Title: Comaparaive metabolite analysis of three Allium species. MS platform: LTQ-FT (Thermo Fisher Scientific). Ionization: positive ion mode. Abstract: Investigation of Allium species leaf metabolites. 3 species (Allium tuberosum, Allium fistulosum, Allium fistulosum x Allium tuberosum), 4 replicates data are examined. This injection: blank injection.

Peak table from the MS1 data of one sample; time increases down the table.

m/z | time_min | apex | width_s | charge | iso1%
308.002 | 20.75 | 1.6e4 | 53 | - | -
224.008 | 20.75 | 1.0e4 | 30 | - | -
613.932 | 20.78 | 2.5e4 | 30 | - | -
583.205 | 20.78 | 1.6e4 | 11 | - | -
656.225 | 20.78 | 1.3e4 | 24 | - | -
429.038 | 20.78 | 1.2e4 | 35 | - | -
359.749 | 20.81 | 1.7e4 | 50 | - | -
195.088 | 20.88 | 2.1e4 | 28 | - | -
223.015 | 20.88 | 2.1e4 | 91 | - | -
142.097 | 20.91 | 4.2e4 | 17 | - | -
1146.749 | 20.91 | 1.8e4 | 18 | - | -
267.236 | 20.91 | 1.1e4 | 11 | - | -
625.274 | 20.94 | 9.4e3 | 9 | - | -
465.126 | 20.97 | 1.7e4 | 35 | - | -
227.983 | 21.00 | 2.0e4 | 40 | - | -
241.075 | 21.03 | 4.0e4 | 9 | - | -
269.812 | 21.03 | 1.8e4 | 30 | - | -
559.252 | 21.03 | 1.6e4 | 15 | - | -
190.071 | 21.03 | 1.3e4 | 22 | - | -
810.344 | 21.06 | 1.1e4 | 21 | - | -
470.356 | 21.12 | 2.0e4 | 40 | - | -
359.752 | 21.12 | 1.7e4 | 17 | - | -
818.913 | 21.12 | 1.5e4 | 15 | - | -
306.993 | 21.12 | 9.8e3 | 24 | - | -
382.029 | 21.16 | 1.5e4 | 29 | - | -
386.005 | 21.16 | 1.3e4 | 29 | - | -
628.212 | 21.16 | 1.1e4 | 11 | - | -
142.097 | 21.19 | 4.6e4 | 17 | - | -
359.744 | 21.19 | 1.7e4 | 22 | - | -
810.948 | 21.19 | 1.4e4 | 57 | - | -
380.023 | 21.19 | 1.1e4 | 9 | - | -
386.019 | 21.22 | 1.5e4 | 78 | - | -
481.157 | 21.25 | 2.2e4 | 11 | - | -
428.045 | 21.25 | 1.2e4 | 14 | - | -
539.618 | 21.28 | 2.1e4 | 50 | - | -
223.063 | 21.28 | 1.4e4 | 31 | - | -
464.134 | 21.31 | 1.1e4 | 22 | - | -
810.845 | 21.31 | 1.1e4 | 13 | - | -
266.235 | 21.31 | 1.0e4 | 7 | - | -
333.103 | 21.37 | 1.6e4 | 39 | - | -
702.212 | 21.37 | 1.5e4 | 25 | - | -
380.036 | 21.40 | 1.4e4 | 18 | - | -
384.019 | 21.40 | 1.3e4 | 20 | - | -
427.031 | 21.40 | 1.1e4 | 14 | - | -
142.098 | 21.43 | 4.3e4 | 9 | - | -
266.232 | 21.43 | 4.2e4 | 18 | - | -
359.749 | 21.46 | 2.4e4 | 59 | - | -
539.620 | 21.46 | 2.4e4 | 16 | - | -
269.813 | 21.46 | 1.9e4 | 33 | - | -
308.995 | 21.46 | 1.2e4 | 14 | - | -
236.184 | 21.48 | 4.0e4 | 116 | - | -
540.612 | 21.48 | 3.1e4 | 14 | - | -
376.032 | 21.48 | 1.7e4 | 23 | - | -
215.850 | 21.48 | 1.4e4 | 16 | - | -
1120.726 | 21.51 | 2.2e4 | 67 | - | -
568.191 | 21.51 | 1.9e4 | 51 | - | -
1147.753 | 21.51 | 1.4e4 | 32 | - | -
656.225 | 21.51 | 1.3e4 | 34 | - | -
378.029 | 21.51 | 1.0e4 | 35 | - | -
195.088 | 21.58 | 2.5e4 | 50 | - | -
406.138 | 21.58 | 1.6e4 | 13 | - | -
236.184 | 21.64 | 3.0e4 | 15 | - | -
610.260 | 21.67 | 1.2e4 | 97 | - | -
224.186 | 21.70 | 2.3e4 | 77 | - | -
223.064 | 21.70 | 1.5e4 | 13 | - | -
269.808 | 21.73 | 1.9e4 | 22 | - | -
269.813 | 21.73 | 1.6e4 | 9 | - | -
539.614 | 21.73 | 1.6e4 | 13 | - | -
198.185 | 21.73 | 1.2e4 | 34 | - | -
142.097 | 21.76 | 4.9e4 | 25 | - | -
380.022 | 21.76 | 9.2e3 | 30 | - | -
376.032 | 21.79 | 1.4e4 | 106 | - | -
294.264 | 21.82 | 1.5e4 | 16 | - | -
386.007 | 21.82 | 1.1e4 | 16 | - | -
241.075 | 21.85 | 4.0e4 | 5 | - | -
568.191 | 21.85 | 2.0e4 | 39 | - | -
208.082 | 21.85 | 1.6e4 | 64 | - | -
357.061 | 21.87 | 5.4e4 | 138 | - | -
377.041 | 21.94 | 4.1e4 | 124 | - | -
613.597 | 21.94 | 2.8e4 | 21 | 3 | 81
428.041 | 21.94 | 2.8e4 | 53 | - | -
269.811 | 21.94 | 1.8e4 | 14 | - | -
810.345 | 21.94 | 1.4e4 | 73 | - | -
242.074 | 21.94 | 9.5e3 | 7 | - | -
142.097 | 21.97 | 5.2e4 | 23 | - | -
227.983 | 21.99 | 1.8e4 | 59 | - | -
429.038 | 22.02 | 1.5e4 | 54 | - | -
578.310 | 22.05 | 1.9e4 | 27 | - | -
539.610 | 22.12 | 1.8e4 | 11 | - | -
811.435 | 22.12 | 1.3e4 | 136 | - | -
236.164 | 22.14 | 3.5e4 | 202 | - | -
427.047 | 22.14 | 1.3e4 | 18 | - | -
142.098 | 22.20 | 4.7e4 | 7 | - | -
431.080 | 22.20 | 1.2e4 | 20 | - | -
537.157 | 22.20 | 9.9e3 | 37 | - | -
266.233 | 22.23 | 3.4e4 | 12 | - | -
818.412 | 22.23 | 1.4e4 | 39 | - | -
578.812 | 22.23 | 1.2e4 | 7 | - | -
182.985 | 22.23 | 1.2e4 | 11 | - | -
519.138 | 22.27 | 1.6e4 | 160 | - | -
195.087 | 22.30 | 2.4e4 | 19 | - | -
554.184 | 22.30 | 1.1e4 | 11 | - | -
222.016 | 22.30 | 9.8e3 | 12 | - | -
610.303 | 22.32 | 1.2e4 | 42 | - | -
381.017 | 22.32 | 1.1e4 | 14 | - | -
142.097 | 22.35 | 4.6e4 | 14 | - | -
380.023 | 22.35 | 1.1e4 | 51 | - | -
382.029 | 22.38 | 1.6e4 | 40 | - | -
482.153 | 22.41 | 1.7e4 | 51 | - | -
215.848 | 22.44 | 1.6e4 | 42 | - | -
328.915 | 22.44 | 9.1e3 | 7 | - | -
223.063 | 22.47 | 1.2e4 | 16 | - | -
308.269 | 22.47 | 1.0e4 | 14 | - | -
267.236 | 22.50 | 1.2e4 | 14 | - | -
427.047 | 22.50 | 9.6e3 | 21 | - | -
142.098 | 22.56 | 3.6e4 | 9 | - | -
610.294 | 22.56 | 2.7e4 | 32 | - | -
378.028 | 22.56 | 9.9e3 | 10 | - | -
630.190 | 22.59 | 2.2e4 | 52 | - | -
818.914 | 22.62 | 1.7e4 | 9 | - | -
279.159 | 22.62 | 1.4e4 | 11 | - | -
1147.750 | 22.62 | 1.3e4 | 35 | - | -
182.985 | 22.62 | 1.2e4 | 7 | - | -
223.015 | 22.65 | 1.9e4 | 11 | - | -
294.264 | 22.65 | 1.5e4 | 23 | - | -
359.751 | 22.65 | 1.5e4 | 24 | - | -
629.193 | 22.67 | 2.7e4 | 79 | - | -
359.745 | 22.67 | 2.4e4 | 95 | - | -
428.046 | 22.67 | 1.1e4 | 14 | - | -
142.098 | 22.71 | 5.0e4 | 7 | - | -
195.088 | 22.71 | 2.3e4 | 21 | - | -
243.071 | 22.71 | 9.5e3 | 31 | - | -
628.217 | 22.73 | 1.5e4 | 14 | - | -
376.045 | 22.73 | 1.1e4 | 44 | - | -
142.097 | 22.76 | 5.1e4 | 7 | - | -
555.181 | 22.76 | 1.5e4 | 115 | - | -
431.080 | 22.76 | 1.4e4 | 16 | - | -
269.810 | 22.79 | 1.5e4 | 33 | - | -
539.623 | 22.82 | 1.7e4 | 15 | - | -
613.164 | 22.82 | 1.5e4 | 12 | - | -
198.185 | 22.82 | 1.4e4 | 38 | - | -
142.097 | 22.85 | 4.5e4 | 17 | - | -
223.015 | 22.87 | 2.6e4 | 14 | - | -
386.019 | 22.90 | 1.7e4 | 148 | - | -
249.206 | 22.93 | 3.1e4 | 115 | - | -
142.098 | 22.93 | 1.1e4 | 12 | - | -
1123.672 | 22.93 | 1.1e4 | 28 | - | -
190.071 | 22.96 | 2.1e4 | 7 | - | -
378.029 | 22.96 | 1.3e4 | 58 | - | -
810.847 | 22.96 | 9.0e3 | 9 | - | -
333.103 | 22.99 | 2.1e4 | 44 | - | -
307.998 | 22.99 | 1.9e4 | 14 | - | -
215.850 | 22.99 | 1.3e4 | 16 | - | -
236.184 | 23.02 | 3.9e4 | 52 | - | -
386.005 | 23.02 | 1.5e4 | 47 | - | -
308.002 | 23.02 | 1.3e4 | 45 | - | -
294.264 | 23.05 | 1.2e4 | 23 | - | -
559.254 | 23.05 | 1.1e4 | 14 | - | -
1103.700 | 23.08 | 1.7e4 | 155 | - | -
242.073 | 23.08 | 1.2e4 | 39 | - | -
428.045 | 23.11 | 9.5e3 | 18 | - | -
432.020 | 23.14 | 3.5e4 | 250 | - | -
282.101 | 23.14 | 3.5e4 | 26 | - | -
810.948 | 23.14 | 1.3e4 | 88 | - | -
537.157 | 23.14 | 1.3e4 | 19 | - | -
302.020 | 23.17 | 4.3e4 | 137 | - | -
142.097 | 23.17 | 4.1e4 | 14 | - | -
613.598 | 23.17 | 2.3e4 | 68 | - | -
818.410 | 23.17 | 1.7e4 | 19 | - | -
243.071 | 23.23 | 1.4e4 | 54 | - | -
378.042 | 23.23 | 1.1e4 | 19 | - | -
266.233 | 23.25 | 3.2e4 | 19 | - | -
222.016 | 23.25 | 1.1e4 | 21 | - | -
282.101 | 23.28 | 2.7e4 | 21 | - | -
142.097 | 23.31 | 4.5e4 | 9 | - | -
223.015 | 23.31 | 2.0e4 | 18 | - | -
481.156 | 23.37 | 1.5e4 | 14 | - | -
429.038 | 23.37 | 1.3e4 | 28 | - | -
195.088 | 23.40 | 2.0e4 | 40 | - | -
537.157 | 23.43 | 1.5e4 | 16 | - | -
382.029 | 23.43 | 1.4e4 | 30 | - | -
628.216 | 23.43 | 1.2e4 | 9 | - | -
539.613 | 23.46 | 2.0e4 | 11 | - | -
1147.082 | 23.46 | 1.8e4 | 13 | - | -
306.992 | 23.46 | 1.5e4 | 20 | - | -
198.185 | 23.46 | 1.3e4 | 49 | - | -
386.009 | 23.46 | 1.0e4 | 27 | - | -
142.097 | 23.49 | 4.9e4 | 31 | - | -
540.612 | 23.49 | 2.5e4 | 16 | 3 | 107
182.985 | 23.49 | 1.5e4 | 22 | - | -
359.745 | 23.55 | 1.9e4 | 22 | - | -
811.435 | 23.55 | 1.8e4 | 27 | - | -
461.033 | 23.55 | 1.3e4 | 13 | - | -
610.303 | 23.55 | 1.1e4 | 36 | - | -
315.093 | 23.61 | 4.5e4 | 99 | - | -
613.932 | 23.61 | 2.0e4 | 40 | - | -
388.011 | 23.61 | 1.7e4 | 27 | - | -
428.045 | 23.61 | 1.5e4 | 15 | - | -
223.015 | 23.64 | 1.8e4 | 9 | - | -
818.411 | 23.64 | 1.8e4 | 16 | - | -
